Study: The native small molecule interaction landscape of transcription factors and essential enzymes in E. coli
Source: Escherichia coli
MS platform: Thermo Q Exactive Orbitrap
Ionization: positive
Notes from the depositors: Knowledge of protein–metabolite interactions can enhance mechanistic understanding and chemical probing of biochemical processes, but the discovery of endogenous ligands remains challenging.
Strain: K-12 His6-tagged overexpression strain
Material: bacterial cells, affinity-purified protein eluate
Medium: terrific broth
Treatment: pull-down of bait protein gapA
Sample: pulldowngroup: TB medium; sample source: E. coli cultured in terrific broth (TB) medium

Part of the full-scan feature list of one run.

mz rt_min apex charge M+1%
118.087 0.24 9.9e4 - -
164.127 0.31 2.3e5 - -
265.363 0.39 1.5e5 - -
265.360 0.56 1.1e5 - -
265.130 0.56 1.1e5 - -
164.127 0.71 2.1e5 - -
353.207 0.78 8.5e4 - -
246.067 0.82 1.2e5 - -
280.267 0.90 1.9e6 - -
317.219 0.90 1.7e6 - -
240.221 0.92 9.5e6 - -
301.224 0.92 5.7e6 1 15
242.218 0.92 3.2e6 1 17
850.071 0.92 4.7e5 - -
200.104 0.92 4.4e5 - -
225.208 0.92 3.4e5 - -
1336.428 0.92 2.8e5 - -
239.224 0.94 1.2e9 1 14
297.182 0.94 2.9e7 1 14
219.242 0.94 1.9e7 1 14
277.201 0.94 1.0e7 1 13
255.219 0.94 6.2e6 1 14
301.176 0.94 2.7e6 - -
222.086 0.94 1.0e6 - -
1336.341 0.94 5.1e5 - -
241.123 0.94 4.3e5 - -
337.146 0.94 3.5e5 - -
118.123 0.96 3.9e8 1 7
279.263 0.96 1.0e7 - -
160.086 0.96 4.9e6 - -
119.120 0.96 1.6e6 1 17
162.083 0.96 1.5e6 - -
319.135 0.96 1.4e6 - -
263.109 0.96 9.5e5 - -
393.172 0.96 5.9e5 - -
141.102 0.96 3.5e5 - -
307.135 0.96 2.9e5 - -
235.237 0.98 3.3e8 1 13
164.929 0.98 3.4e6 - -
350.834 0.98 2.5e6 - -
236.235 0.98 2.4e6 - -
284.862 0.98 1.9e6 - -
304.026 0.98 1.6e6 - -
120.940 0.98 7.5e5 - -
291.140 0.98 7.1e5 - -
267.080 0.98 6.2e5 - -
277.125 0.98 5.2e5 - -
289.125 0.98 4.2e5 - -
333.151 0.98 3.2e5 - -
449.199 0.98 3.2e5 - -
377.177 0.98 2.0e5 - -
365.177 0.98 2.0e5 - -
140.104 1.00 1.6e7 - -
292.875 1.00 1.0e7 - -
332.868 1.00 5.9e6 - -
226.904 1.00 5.1e6 - -
398.839 1.00 5.0e6 - -
180.096 1.00 3.1e6 1 8
186.911 1.00 3.0e6 - -
294.872 1.00 2.9e6 - -
438.832 1.00 2.3e6 - -
376.858 1.00 1.9e6 - -
334.865 1.00 1.8e6 - -
245.099 1.00 1.6e6 - -
228.901 1.00 1.6e6 - -
150.127 1.00 1.5e6 - -
400.836 1.00 1.3e6 - -
266.896 1.00 1.2e6 - -
544.796 1.00 1.2e6 - -
482.821 1.00 1.2e6 - -
544.822 1.00 1.1e6 - -
200.125 1.00 1.1e6 - -
247.114 1.00 1.0e6 - -
438.857 1.00 9.4e5 - -
522.841 1.00 9.1e5 - -
203.088 1.00 9.1e5 - -
440.829 1.00 8.1e5 - -
301.125 1.00 7.6e5 - -
378.854 1.00 7.2e5 - -
500.858 1.00 6.7e5 - -
189.073 1.00 6.2e5 - -
188.909 1.00 6.0e5 - -
142.948 1.00 5.9e5 - -
588.785 1.00 5.8e5 - -
515.955 1.00 5.7e5 - -
375.161 1.00 5.7e5 - -
195.060 1.00 5.3e5 - -
205.103 1.00 5.2e5 - -
712.785 1.00 3.9e5 - -
555.946 1.00 2.9e5 - -
204.922 1.00 2.8e5 - -
301.062 1.00 2.5e5 - -
286.060 1.02 5.0e6 1 8
246.068 1.02 1.9e6 - -
504.803 1.02 1.8e6 - -
173.078 1.02 1.3e6 - -
217.104 1.02 1.2e6 - -
460.839 1.02 1.1e6 - -
171.062 1.02 7.8e5 - -
610.767 1.02 7.4e5 - -
606.823 1.02 6.7e5 - -
257.219 1.02 6.2e5 - -
628.804 1.02 5.5e5 - -
566.803 1.02 5.4e5 - -
311.067 1.02 5.4e5 - -
650.785 1.02 5.4e5 - -
519.997 1.02 5.2e5 - -
303.140 1.02 5.1e5 - -
506.801 1.02 5.0e5 - -
672.768 1.02 4.7e5 - -
215.088 1.02 4.4e5 - -
964.732 1.02 3.7e5 - -
942.750 1.02 3.7e5 - -
774.785 1.02 3.6e5 - -
118.156 1.02 3.2e5 - -
771.942 1.02 3.0e5 - -
416.876 1.02 2.9e5 - -
906.677 1.02 2.7e5 - -
525.984 1.02 2.7e5 - -
796.768 1.02 2.0e5 - -
436.014 1.04 2.1e6 1 12
392.024 1.04 1.7e6 1 13
497.989 1.04 1.7e6 1 13
352.032 1.04 1.5e6 1 11
370.043 1.04 1.2e6 - -
476.007 1.04 1.0e6 - -
457.996 1.04 7.6e5 - -
326.053 1.04 7.2e5 - -
581.997 1.04 5.6e5 - -
250.948 1.04 5.2e5 - -
687.960 1.04 5.0e5 - -
749.961 1.04 4.7e5 - -
299.916 1.04 4.2e5 - -
709.943 1.04 3.6e5 - -
354.048 1.04 3.6e5 - -
129.052 1.04 3.4e5 - -
125.113 1.04 3.2e5 - -
793.924 1.04 2.9e5 - -
420.019 1.04 2.5e5 - -
393.208 1.04 2.4e5 - -
917.924 1.04 2.3e5 - -
310.933 1.04 2.3e5 - -
1216.677 1.04 2.3e5 - -
193.044 1.04 2.2e5 - -
493.166 1.04 2.2e5 - -
345.151 1.04 2.1e5 - -
478.898 1.04 2.0e5 - -
233.944 1.04 2.0e5 - -
280.923 1.04 1.6e5 - -
1253.853 1.04 1.5e5 - -
136.112 1.06 1.8e6 - -
432.017 1.06 1.4e6 1 9
563.960 1.06 1.4e6 - -
541.978 1.06 1.0e6 - -
141.107 1.06 1.0e6 - -
603.953 1.06 9.9e5 - -
261.130 1.06 7.4e5 - -
498.014 1.06 6.1e5 - -
266.943 1.06 5.4e5 - -
305.156 1.06 5.3e5 - -
625.960 1.06 5.2e5 - -
603.979 1.06 4.6e5 - -
665.978 1.06 4.2e5 - -
307.114 1.06 4.1e5 - -
833.942 1.06 4.1e5 - -
643.997 1.06 3.9e5 - -
248.930 1.06 3.9e5 - -
416.897 1.06 3.8e5 - -
815.908 1.06 3.8e5 - -
347.167 1.06 3.2e5 - -
1110.714 1.06 2.7e5 - -
164.143 1.06 2.7e5 - -
227.088 1.06 2.6e5 - -
1001.906 1.06 2.6e5 - -
731.924 1.06 2.4e5 - -
837.887 1.06 2.1e5 - -
314.055 1.06 2.0e5 - -
1023.886 1.06 1.8e5 - -
242.283 1.06 1.8e5 - -
699.768 1.06 1.8e5 - -
151.034 1.06 1.8e5 - -
332.915 1.08 9.7e5 - -
1082.628 1.08 7.5e5 - -
414.032 1.08 6.5e5 - -
946.792 1.08 6.1e5 - -
372.907 1.08 5.8e5 - -
445.872 1.08 5.0e5 - -
1038.665 1.08 4.8e5 - -
118.157 1.08 4.6e5 - -
235.334 1.08 3.4e5 - -
181.131 1.08 3.3e5 - -
511.844 1.08 3.3e5 - -
1184.646 1.08 3.1e5 - -
349.182 1.08 3.0e5 - -
500.878 1.08 3.0e5 - -
151.131 1.08 2.4e5 - -
1169.870 1.08 2.3e5 - -
238.245 1.08 2.2e5 - -
939.906 1.08 2.2e5 - -
181.023 1.08 2.2e5 - -
229.104 1.08 2.1e5 - -
413.265 1.08 1.9e5 - -
1107.870 1.08 1.6e5 - -
859.869 1.08 1.2e5 - -
208.938 1.10 8.4e6 1 2
526.882 1.10 5.3e6 1 8
380.899 1.10 5.0e6 1 6
302.904 1.10 4.9e6 - -
342.897 1.10 3.0e6 - -
408.868 1.10 3.0e6 - -
884.792 1.10 2.3e6 1 18
236.933 1.10 2.1e6 - -
448.862 1.10 2.1e6 - -
610.864 1.10 2.0e6 - -
514.832 1.10 1.6e6 - -
339.908 1.10 1.2e6 - -
910.721 1.10 9.7e5 - -
620.796 1.10 9.7e5 - -
316.920 1.10 9.7e5 - -
1056.702 1.10 9.4e5 - -
422.884 1.10 9.0e5 - -
356.912 1.10 8.9e5 - -
442.900 1.10 7.2e5 - -
438.879 1.10 6.9e5 - -
405.880 1.10 6.8e5 - -
576.833 1.10 6.1e5 - -
862.810 1.10 5.9e5 - -
492.851 1.10 5.6e5 - -
532.869 1.10 5.2e5 - -
638.833 1.10 5.0e5 - -
528.848 1.10 4.2e5 - -
660.814 1.10 4.2e5 - -
598.815 1.10 3.8e5 - -
544.842 1.10 3.7e5 - -
889.745 1.10 3.7e5 - -
448.886 1.10 3.5e5 - -
382.889 1.10 3.4e5 - -
682.797 1.10 3.4e5 - -
568.840 1.10 3.3e5 - -
888.709 1.10 3.2e5 - -
478.872 1.10 2.8e5 - -
1400.520 1.10 2.8e5 - -
726.760 1.10 2.7e5 - -
400.902 1.10 2.6e5 - -
704.778 1.10 2.6e5 - -
551.836 1.10 2.4e5 - -
1334.556 1.10 2.2e5 - -
594.869 1.10 1.7e5 - -
1166.611 1.10 1.6e5 - -
1476.610 1.10 1.6e5 - -
186.956 1.10 1.5e5 - -
295.237 1.10 1.1e5 - -
128.953 1.12 2.3e8 1 1
274.909 1.12 1.0e8 1 2
234.917 1.12 9.8e7 1 3
340.881 1.12 5.4e7 1 4
168.945 1.12 3.8e7 1 1
380.873 1.12 3.6e7 1 4
446.845 1.12 2.6e7 1 6
318.899 1.12 1.8e7 1 4
486.838 1.12 1.6e7 1 5
402.881 1.12 1.6e7 1 5
424.863 1.12 1.4e7 1 5
552.809 1.12 1.4e7 1 6
486.864 1.12 9.1e6 1 7
296.917 1.12 8.1e6 1 5
570.846 1.12 7.9e6 1 10
314.902 1.12 7.7e6 1 3
508.846 1.12 7.6e6 1 5
592.828 1.12 6.5e6 1 9
464.882 1.12 6.4e6 1 6
636.791 1.12 6.3e6 1 9
658.773 1.12 6.1e6 1 7
530.827 1.12 6.0e6 1 6
548.864 1.12 5.8e6 1 7
632.846 1.12 5.7e6 1 8
614.809 1.12 5.5e6 1 9
252.927 1.12 5.4e6 1 3
592.802 1.12 5.4e6 1 7
654.828 1.12 5.2e6 1 10
676.810 1.12 5.1e6 1 8
698.792 1.12 4.6e6 1 9
716.828 1.12 4.5e6 1 10
420.866 1.12 4.1e6 1 5
358.892 1.12 3.3e6 1 4
906.774 1.12 3.2e6 1 12
354.894 1.12 3.2e6 - -
720.773 1.12 2.8e6 1 12
822.792 1.12 2.7e6 1 8
782.773 1.12 2.7e6 1 13
804.757 1.12 2.7e6 1 10
764.736 1.12 2.7e6 1 10
738.810 1.12 2.6e6 1 11
1052.756 1.12 2.5e6 1 13
954.683 1.12 2.4e6 1 11
968.774 1.12 2.2e6 1 16
694.846 1.12 2.2e6 1 9
1158.721 1.12 2.1e6 1 14
698.765 1.12 2.0e6 - -
826.737 1.12 2.0e6 - -
1074.738 1.12 2.0e6 1 14
990.756 1.12 1.8e6 1 22
760.791 1.12 1.8e6 1 10
212.935 1.12 1.7e6 - -
742.755 1.12 1.6e6 - -
1242.703 1.12 1.5e6 1 19
1220.721 1.12 1.5e6 1 24
932.701 1.12 1.5e6 - -
976.663 1.12 1.4e6 - -
1096.720 1.12 1.3e6 - -
778.828 1.12 1.3e6 1 20
870.698 1.12 1.2e6 - -
1012.738 1.12 1.2e6 1 15
1180.702 1.12 1.2e6 1 16
844.773 1.12 1.0e6 - -
1326.685 1.12 1.0e6 1 28
950.738 1.12 1.0e6 - -
866.723 1.12 9.8e5 - -
554.825 1.12 9.7e5 - -
1016.656 1.12 9.5e5 - -
1304.704 1.12 9.5e5 1 21
398.884 1.12 9.4e5 - -
386.886 1.12 9.4e5 - -
1034.720 1.12 8.9e5 - -
526.830 1.12 8.7e5 - -
1264.685 1.12 8.6e5 1 19
1286.666 1.12 8.0e5 - -
1030.774 1.12 8.0e5 - -
1348.667 1.12 8.0e5 1 20
1100.666 1.12 7.6e5 - -
1188.592 1.12 7.3e5 - -
1118.702 1.12 6.8e5 - -
1122.618 1.12 6.7e5 - -
1140.684 1.12 6.7e5 - -
1228.585 1.12 6.1e5 - -
1114.757 1.12 5.8e5 1 19
1246.648 1.12 5.8e5 - -
1370.649 1.12 5.7e5 - -
1144.629 1.12 5.6e5 - -
1410.666 1.12 5.6e5 1 43
669.924 1.12 5.3e5 - -
470.869 1.12 5.0e5 - -
1224.665 1.12 4.8e5 - -
1078.684 1.12 4.7e5 - -
462.876 1.12 4.6e5 - -
994.702 1.12 4.6e5 - -
554.851 1.12 4.5e5 - -
616.851 1.12 4.4e5 - -
1202.683 1.12 4.4e5 - -
1308.647 1.12 4.3e5 - -
193.952 1.12 4.2e5 - -
972.719 1.12 4.2e5 - -
1388.685 1.12 4.1e5 - -
1454.629 1.12 4.0e5 - -
1060.646 1.12 4.0e5 - -
848.719 1.12 3.9e5 - -
1330.629 1.12 3.7e5 - -
187.113 1.12 3.6e5 - -
1294.554 1.12 3.5e5 - -
1494.646 1.12 3.5e5 - -
1268.635 1.12 3.2e5 - -
1392.628 1.12 3.1e5 - -
844.722 1.12 2.9e5 - -
722.814 1.12 2.8e5 - -
1352.609 1.12 2.6e5 - -
229.140 1.12 2.3e5 - -
196.940 1.12 2.1e5 - -
784.815 1.12 2.1e5 - -
510.887 1.12 2.1e5 - -
700.833 1.12 2.0e5 - -
744.796 1.12 1.9e5 - -
709.915 1.12 1.9e5 - -
319.191 1.12 1.8e5 - -
184.057 1.12 1.7e5 - -
890.780 1.12 1.5e5 - -
800.810 1.14 3.0e6 1 11
1136.739 1.14 2.4e6 1 22
928.756 1.14 1.6e6 1 16
1432.647 1.14 4.7e5 1 35
1206.629 1.14 3.6e5 - -
866.761 1.14 3.3e5 - -
1250.592 1.14 3.3e5 - -
1162.665 1.14 3.2e5 - -
235.139 1.14 2.6e5 - -
1312.592 1.14 2.3e5 - -
137.115 1.14 2.3e5 - -
186.221 1.14 1.4e5 - -
358.917 1.16 1.2e6 - -
128.914 1.16 3.0e5 - -
158.153 1.16 1.4e5 - -
186.109 1.18 4.0e6 - -
116.143 1.18 1.4e6 - -
190.953 1.18 1.7e5 - -
382.903 1.18 1.3e5 - -
124.109 1.20 5.5e6 - -
727.979 1.20 1.6e5 - -
247.071 1.22 1.4e5 - -
396.816 1.22 1.3e5 - -
1191.854 1.22 9.6e4 - -
183.185 1.24 4.4e5 - -
